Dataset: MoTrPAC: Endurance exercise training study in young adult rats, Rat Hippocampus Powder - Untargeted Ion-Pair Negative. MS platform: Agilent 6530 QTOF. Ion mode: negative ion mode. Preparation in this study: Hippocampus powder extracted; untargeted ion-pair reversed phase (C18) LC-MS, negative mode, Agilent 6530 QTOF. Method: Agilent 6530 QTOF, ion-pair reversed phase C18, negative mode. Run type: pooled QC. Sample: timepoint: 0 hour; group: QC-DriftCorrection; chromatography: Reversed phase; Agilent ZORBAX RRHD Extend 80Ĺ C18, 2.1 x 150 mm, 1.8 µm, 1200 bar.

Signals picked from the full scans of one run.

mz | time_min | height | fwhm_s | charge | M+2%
680.973 | 16.48 | 9.8e2 | 35 | - | -
861.505 | 16.50 | 2.3e3 | 7 | 1 | -
269.248 | 16.50 | 2.3e3 | 7 | - | -
351.252 | 16.50 | 2.2e3 | 6 | - | -
354.227 | 16.50 | 1.3e3 | 5 | - | -
1104.526 | 16.50 | 1.3e3 | 5 | - | -
729.643 | 16.50 | 1.1e3 | 12 | - | -
1115.504 | 16.52 | 3.3e3 | 9 | 2 | -
838.519 | 16.52 | 1.0e3 | 22 | - | -
1083.025 | 16.53 | 3.8e3 | 9 | 2 | -
870.554 | 16.53 | 1.1e3 | 10 | - | -
466.326 | 16.53 | 1.0e3 | 8 | - | -
1094.017 | 16.55 | 2.2e3 | 8 | 2 | -
1157.991 | 16.55 | 1.7e3 | 10 | 2 | -
1040.211 | 16.55 | 1.6e3 | 5 | - | -
316.921 | 16.57 | 1.7e3 | 20 | - | -
869.571 | 16.57 | 1.7e3 | 15 | - | -
1117.020 | 16.57 | 1.2e3 | 9 | - | -
716.459 | 16.57 | 1.1e3 | 10 | - | -
1136.502 | 16.57 | 1.1e3 | 11 | 2 | -
936.552 | 16.57 | 1.0e3 | 12 | - | -
546.317 | 16.58 | 1.4e3 | 5 | - | -
748.484 | 16.58 | 1.4e3 | 17 | - | -
932.532 | 16.58 | 1.1e3 | 24 | - | -
824.475 | 16.62 | 9.7e2 | 17 | - | -
811.501 | 16.62 | 9.6e2 | 10 | - | -
231.944 | 16.63 | 2.2e3 | 7 | - | -
832.534 | 16.63 | 1.1e3 | 24 | - | -
907.536 | 16.65 | 2.8e3 | 25 | 1 | 31
492.322 | 16.65 | 1.5e3 | 30 | - | -
572.314 | 16.65 | 1.2e3 | 14 | - | -
410.162 | 16.65 | 1.0e3 | 24 | - | -
835.512 | 16.67 | 1.1e3 | 11 | - | -
295.264 | 16.67 | 9.7e2 | 7 | - | -
1038.019 | 16.68 | 1.7e3 | 55 | - | -
847.565 | 16.68 | 1.1e3 | 9 | - | -
1133.446 | 16.68 | 1.0e3 | 29 | - | -
836.512 | 16.68 | 1.0e3 | 40 | - | -
817.573 | 16.68 | 9.9e2 | 16 | - | -
491.321 | 16.68 | 9.8e2 | 22 | - | -
891.536 | 16.70 | 2.0e3 | 16 | 1 | -
935.556 | 16.70 | 1.5e3 | 29 | 1 | -
590.393 | 16.70 | 1.0e3 | 29 | - | -
704.568 | 16.70 | 1.0e3 | 11 | - | -
929.113 | 16.70 | 9.8e2 | 49 | - | -
849.533 | 16.72 | 2.3e3 | 35 | - | -
878.525 | 16.73 | 1.8e3 | 12 | - | -
870.572 | 16.73 | 1.6e3 | 15 | 1 | -
417.322 | 16.75 | 3.6e3 | 8 | - | -
820.595 | 16.75 | 1.6e3 | 17 | - | -
935.549 | 16.75 | 1.5e3 | 8 | - | -
992.520 | 16.75 | 1.0e3 | 24 | 1 | -
881.521 | 16.75 | 1.0e3 | 29 | - | -
481.125 | 16.75 | 9.9e2 | 17 | - | -
614.355 | 16.77 | 3.7e3 | 8 | 1 | -
544.281 | 16.77 | 2.4e3 | 29 | - | -
552.364 | 16.77 | 1.7e3 | 6 | - | -
763.545 | 16.77 | 1.6e3 | 28 | - | -
852.504 | 16.77 | 1.4e3 | 23 | - | -
963.490 | 16.77 | 1.1e3 | 25 | 1 | -
551.359 | 16.78 | 2.8e3 | 9 | - | -
961.532 | 16.78 | 2.1e3 | 57 | - | -
458.331 | 16.78 | 1.5e3 | 9 | - | -
934.525 | 16.78 | 1.4e3 | 29 | - | -
817.581 | 16.78 | 1.1e3 | 7 | - | -
711.617 | 16.78 | 1.1e3 | 17 | - | -
459.333 | 16.78 | 1.0e3 | 5 | - | -
899.526 | 16.78 | 1.0e3 | 15 | - | -
929.532 | 16.80 | 9.6e2 | 22 | - | -
551.032 | 16.80 | 9.6e2 | 44 | - | -
880.519 | 16.82 | 1.8e3 | 49 | - | -
916.532 | 16.82 | 1.0e3 | 9 | - | -
963.539 | 16.82 | 1.0e3 | 32 | - | -
736.523 | 16.83 | 1.2e3 | 23 | - | -
931.528 | 16.85 | 1.5e3 | 26 | - | -
820.545 | 16.85 | 1.0e3 | 13 | - | -
402.297 | 16.85 | 9.5e2 | 18 | - | -
991.522 | 16.87 | 1.3e3 | 25 | - | -
915.529 | 16.87 | 1.3e3 | 13 | - | -
704.584 | 16.87 | 1.1e3 | 10 | - | -
1063.522 | 16.87 | 1.1e3 | 6 | - | -
782.552 | 16.88 | 1.5e3 | 8 | - | -
833.500 | 16.88 | 1.0e3 | 9 | - | -
577.375 | 16.88 | 9.6e2 | 13 | - | -
1083.026 | 16.90 | 2.0e3 | 11 | 2 | -
830.520 | 16.90 | 1.7e3 | 14 | - | -
396.147 | 16.90 | 1.3e3 | 17 | - | -
1048.471 | 16.90 | 1.3e3 | 28 | - | -
484.277 | 16.90 | 1.2e3 | 8 | - | -
848.517 | 16.90 | 1.2e3 | 14 | - | -
760.578 | 16.90 | 1.1e3 | 27 | - | -
940.600 | 16.90 | 1.1e3 | 14 | - | -
496.314 | 16.90 | 9.4e2 | 7 | - | -
1018.012 | 16.92 | 4.0e3 | 8 | 1 | -
610.409 | 16.92 | 1.5e3 | 12 | - | -
879.518 | 16.92 | 1.3e3 | 39 | - | -
729.637 | 16.93 | 4.6e3 | 11 | - | -
613.383 | 16.93 | 1.9e3 | 12 | - | -
903.469 | 16.93 | 1.7e3 | 8 | 2 | -
1054.228 | 16.93 | 1.6e3 | 8 | 1 | -
547.397 | 16.93 | 1.6e3 | 8 | 1 | -
1060.504 | 16.93 | 1.2e3 | 8 | 2 | -
1076.499 | 16.93 | 1.2e3 | 38 | - | -
848.575 | 16.93 | 1.1e3 | 5 | - | -
853.551 | 16.93 | 1.1e3 | 14 | - | -
932.580 | 16.93 | 9.5e2 | 21 | - | -
903.460 | 16.95 | 1.9e3 | 8 | 2 | -
889.523 | 16.95 | 1.5e3 | 24 | 1 | -
1018.515 | 16.96 | 3.9e3 | 10 | - | -
729.596 | 16.96 | 2.7e3 | 26 | - | -
835.526 | 16.96 | 1.7e3 | 33 | - | -
837.554 | 16.96 | 1.3e3 | 22 | - | -
639.401 | 16.96 | 1.2e3 | 15 | - | -
494.327 | 16.96 | 1.2e3 | 11 | - | -
850.532 | 16.96 | 1.2e3 | 37 | - | -
669.448 | 16.96 | 9.8e2 | 9 | - | -
903.575 | 16.96 | 9.5e2 | 16 | - | -
613.560 | 16.98 | 4.0e3 | 10 | 1 | -
1043.860 | 16.98 | 1.2e3 | 7 | - | -
1027.910 | 16.98 | 9.5e2 | 11 | - | -
617.226 | 17.00 | 2.6e3 | 9 | - | -
431.226 | 17.00 | 2.1e3 | 9 | - | -
538.198 | 17.00 | 1.9e3 | 10 | - | -
507.280 | 17.00 | 1.7e3 | 9 | - | -
426.279 | 17.00 | 1.6e3 | 10 | - | -
513.230 | 17.00 | 1.2e3 | 13 | - | -
847.540 | 17.00 | 1.1e3 | 8 | - | -
898.627 | 17.00 | 1.1e3 | 11 | - | -
623.175 | 17.00 | 1.0e3 | 6 | - | -
702.203 | 17.00 | 1.0e3 | 4 | - | -
529.274 | 17.01 | 4.3e3 | 10 | 1 | -
1029.875 | 17.01 | 4.0e3 | 11 | 1 | 43
756.498 | 17.01 | 3.1e3 | 7 | 1 | -
652.503 | 17.01 | 3.0e3 | 9 | 1 | -
614.251 | 17.01 | 2.4e3 | 9 | 1 | -
611.277 | 17.01 | 2.1e3 | 10 | - | -
873.775 | 17.01 | 2.0e3 | 7 | 1 | -
731.533 | 17.01 | 1.8e3 | 7 | - | -
636.423 | 17.01 | 1.7e3 | 10 | - | -
977.775 | 17.01 | 1.5e3 | 5 | 1 | -
1015.818 | 17.01 | 1.4e3 | 10 | 1 | -
841.481 | 17.01 | 1.3e3 | 5 | - | -
427.276 | 17.01 | 1.2e3 | 7 | - | -
775.588 | 17.01 | 1.2e3 | 26 | - | -
635.413 | 17.01 | 1.2e3 | 6 | - | -
780.562 | 17.01 | 1.2e3 | 29 | - | -
693.283 | 17.01 | 9.7e2 | 6 | - | -
649.527 | 17.03 | 4.3e3 | 8 | 1 | 31
425.277 | 17.03 | 3.3e3 | 11 | - | -
465.177 | 17.03 | 2.5e3 | 8 | - | -
753.524 | 17.03 | 2.3e3 | 7 | 1 | -
620.201 | 17.03 | 1.7e3 | 8 | - | -
759.477 | 17.03 | 1.6e3 | 5 | 1 | -
467.172 | 17.03 | 1.4e3 | 7 | - | -
1014.811 | 17.03 | 1.3e3 | 8 | - | -
734.507 | 17.05 | 1.9e3 | 8 | - | -
696.254 | 17.05 | 1.3e3 | 9 | - | -
1025.915 | 17.05 | 1.2e3 | 5 | 1 | -
428.252 | 17.06 | 3.0e3 | 13 | 1 | -
510.255 | 17.06 | 2.5e3 | 13 | 1 | -
1069.598 | 17.06 | 2.0e3 | 8 | 1 | -
1042.850 | 17.06 | 1.3e3 | 11 | - | -
901.596 | 17.06 | 9.6e2 | 5 | - | -
1070.100 | 17.08 | 1.0e3 | 8 | 2 | -
1064.825 | 17.08 | 1.0e3 | 8 | - | -
857.529 | 17.08 | 9.6e2 | 4 | - | -
947.971 | 17.10 | 2.8e3 | 9 | 2 | -
937.480 | 17.10 | 2.1e3 | 13 | 2 | -
958.967 | 17.10 | 1.7e3 | 8 | 2 | -
935.562 | 17.10 | 1.1e3 | 20 | 1 | -
850.584 | 17.10 | 1.0e3 | 25 | - | -
700.516 | 17.10 | 9.7e2 | 6 | - | -
615.535 | 17.11 | 3.9e3 | 6 | 1 | -
593.552 | 17.11 | 2.4e3 | 7 | - | -
473.285 | 17.11 | 1.9e3 | 7 | - | -
572.313 | 17.11 | 1.4e3 | 10 | - | -
391.284 | 17.13 | 4.6e3 | 7 | 1 | -
394.258 | 17.13 | 3.9e3 | 7 | 1 | -
977.913 | 17.13 | 3.3e3 | 8 | 1 | 50
948.471 | 17.13 | 2.6e3 | 10 | - | -
957.475 | 17.13 | 2.0e3 | 10 | 2 | -
938.482 | 17.13 | 1.4e3 | 14 | - | -
766.556 | 17.13 | 1.4e3 | 32 | - | -
832.547 | 17.13 | 1.3e3 | 11 | 1 | -
340.210 | 17.13 | 1.2e3 | 16 | - | -
763.588 | 17.13 | 1.1e3 | 8 | - | -
826.503 | 17.13 | 9.8e2 | 12 | - | -
1076.027 | 17.15 | 3.9e3 | 15 | - | -
1105.039 | 17.16 | 2.9e3 | 11 | 2 | -
564.346 | 17.16 | 2.7e3 | 7 | 1 | -
1158.513 | 17.16 | 1.9e3 | 13 | - | -
476.262 | 17.16 | 1.4e3 | 8 | - | -
312.172 | 17.16 | 1.3e3 | 30 | - | -
387.027 | 17.16 | 1.2e3 | 15 | - | -
862.574 | 17.16 | 1.1e3 | 8 | - | -
902.589 | 17.16 | 1.0e3 | 12 | - | -
1137.514 | 17.18 | 3.2e3 | 9 | 2 | -
1180.004 | 17.18 | 1.8e3 | 9 | 2 | -
842.579 | 17.18 | 1.4e3 | 23 | - | -
812.509 | 17.18 | 1.0e3 | 25 | - | -
745.622 | 17.18 | 9.4e2 | 10 | - | -
1118.512 | 17.20 | 2.2e3 | 8 | - | -
759.569 | 17.20 | 2.1e3 | 43 | - | -
838.558 | 17.20 | 1.7e3 | 18 | - | -
1115.018 | 17.20 | 1.5e3 | 8 | 2 | -
463.290 | 17.20 | 1.4e3 | 9 | - | -
850.570 | 17.20 | 1.2e3 | 7 | - | -
446.331 | 17.21 | 4.3e3 | 7 | 1 | -
1118.013 | 17.21 | 4.1e3 | 10 | - | -
957.632 | 17.21 | 2.2e3 | 32 | - | -
820.612 | 17.21 | 1.7e3 | 10 | - | -
856.562 | 17.21 | 1.4e3 | 13 | - | -
768.533 | 17.21 | 1.3e3 | 10 | - | -
882.516 | 17.21 | 1.3e3 | 16 | - | -
835.584 | 17.21 | 1.1e3 | 19 | - | -
915.532 | 17.21 | 1.0e3 | 21 | - | -
559.954 | 17.21 | 1.0e3 | 19 | - | -
833.569 | 17.21 | 9.6e2 | 7 | - | -
766.542 | 17.23 | 1.4e3 | 12 | - | -
1181.004 | 17.23 | 1.3e3 | 12 | - | -
545.285 | 17.23 | 9.4e2 | 12 | - | -
409.311 | 17.25 | 3.8e3 | 7 | 1 | -
734.619 | 17.26 | 1.9e3 | 37 | - | -
853.562 | 17.26 | 1.4e3 | 13 | - | -
851.569 | 17.26 | 9.5e2 | 11 | - | -
1076.528 | 17.30 | 2.3e3 | 19 | 1 | -
774.587 | 17.31 | 2.3e3 | 40 | - | -
1087.026 | 17.31 | 1.5e3 | 10 | 2 | -
1017.603 | 17.31 | 1.0e3 | 30 | - | -
857.553 | 17.33 | 1.4e3 | 15 | - | -
874.566 | 17.33 | 1.2e3 | 11 | - | -
808.477 | 17.33 | 1.2e3 | 28 | - | -
396.146 | 17.33 | 1.0e3 | 14 | - | -
1097.043 | 17.33 | 1.0e3 | 5 | 2 | -
1077.038 | 17.35 | 1.6e3 | 15 | 2 | -
880.520 | 17.35 | 1.6e3 | 6 | - | -
864.496 | 17.35 | 1.4e3 | 9 | - | -
814.595 | 17.35 | 1.0e3 | 9 | - | -
958.625 | 17.36 | 2.3e3 | 24 | - | -
777.595 | 17.36 | 1.1e3 | 8 | - | -
447.033 | 17.36 | 9.4e2 | 18 | - | -
762.536 | 17.38 | 2.7e3 | 41 | - | -
427.322 | 17.38 | 2.7e3 | 8 | 1 | -
762.582 | 17.38 | 2.6e3 | 50 | - | -
817.574 | 17.38 | 1.7e3 | 38 | - | -
852.503 | 17.38 | 1.4e3 | 7 | - | -
893.640 | 17.38 | 1.1e3 | 5 | - | -
839.491 | 17.40 | 3.2e3 | 10 | - | -
812.508 | 17.40 | 1.5e3 | 9 | - | -
772.669 | 17.40 | 9.5e2 | 11 | - | -
703.597 | 17.41 | 3.1e3 | 29 | - | -
820.616 | 17.41 | 2.7e3 | 8 | - | -
878.555 | 17.41 | 1.8e3 | 25 | - | -
919.565 | 17.41 | 1.2e3 | 22 | - | -
833.654 | 17.41 | 9.6e2 | 25 | - | -
881.522 | 17.43 | 1.3e3 | 17 | - | -
677.999 | 17.43 | 1.0e3 | 13 | - | -
803.620 | 17.45 | 2.7e3 | 22 | - | -
